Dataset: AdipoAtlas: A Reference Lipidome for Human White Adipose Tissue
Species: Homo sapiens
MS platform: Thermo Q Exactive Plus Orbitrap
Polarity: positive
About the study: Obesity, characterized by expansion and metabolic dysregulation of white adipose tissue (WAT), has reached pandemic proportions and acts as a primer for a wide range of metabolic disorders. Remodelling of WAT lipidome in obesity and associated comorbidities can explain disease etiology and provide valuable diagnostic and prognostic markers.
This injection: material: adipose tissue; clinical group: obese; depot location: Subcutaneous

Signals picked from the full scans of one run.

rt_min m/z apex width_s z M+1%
0.06 158.027 4.4e7 6 1 7
0.21 158.027 5.0e7 7 - -
0.21 141.000 1.6e7 9 - -
0.25 141.000 1.6e7 7 - -
0.37 141.000 1.6e7 5 - -
0.42 124.087 6.1e6 3 - -
0.50 144.982 1.2e7 4 - -
0.50 231.116 9.2e6 9 1 9
0.50 111.092 6.0e6 2 1 7
0.54 144.982 8.4e6 3 - -
0.57 158.027 7.4e6 6 - -
0.61 100.076 5.9e6 6 - -
0.68 100.076 6.3e6 6 - -
0.76 144.982 8.2e6 4 1 5
0.78 100.076 7.0e6 29 - -
0.79 144.982 9.3e6 5 1 5
0.88 144.982 8.5e6 4 - -
0.95 540.832 6.0e6 8 - -
0.96 562.343 1.2e7 8 2 57
0.96 628.382 1.2e7 7 2 58
0.96 518.317 9.5e6 9 2 58
0.96 496.304 7.7e6 8 2 51
0.96 672.408 6.8e6 7 2 68
0.97 226.951 1.1e8 6 1 4
0.97 158.964 2.3e7 6 1 3
0.97 362.926 2.0e7 5 1 6
0.97 216.923 1.5e7 5 - -
0.97 584.356 1.3e7 8 2 57
0.97 474.291 6.4e6 9 2 45
0.98 202.180 3.6e7 9 1 12
0.98 430.914 1.8e7 5 1 7
0.98 606.369 1.3e7 8 2 63
0.98 540.330 1.1e7 9 1 21
0.98 294.939 1.1e7 5 - -
0.98 498.901 1.0e7 5 1 9
0.98 650.396 9.0e6 8 2 64
0.98 421.259 7.9e6 9 2 44
0.99 261.131 1.5e7 6 1 12
0.99 399.246 1.1e7 9 2 38
0.99 560.328 1.1e7 8 1 26
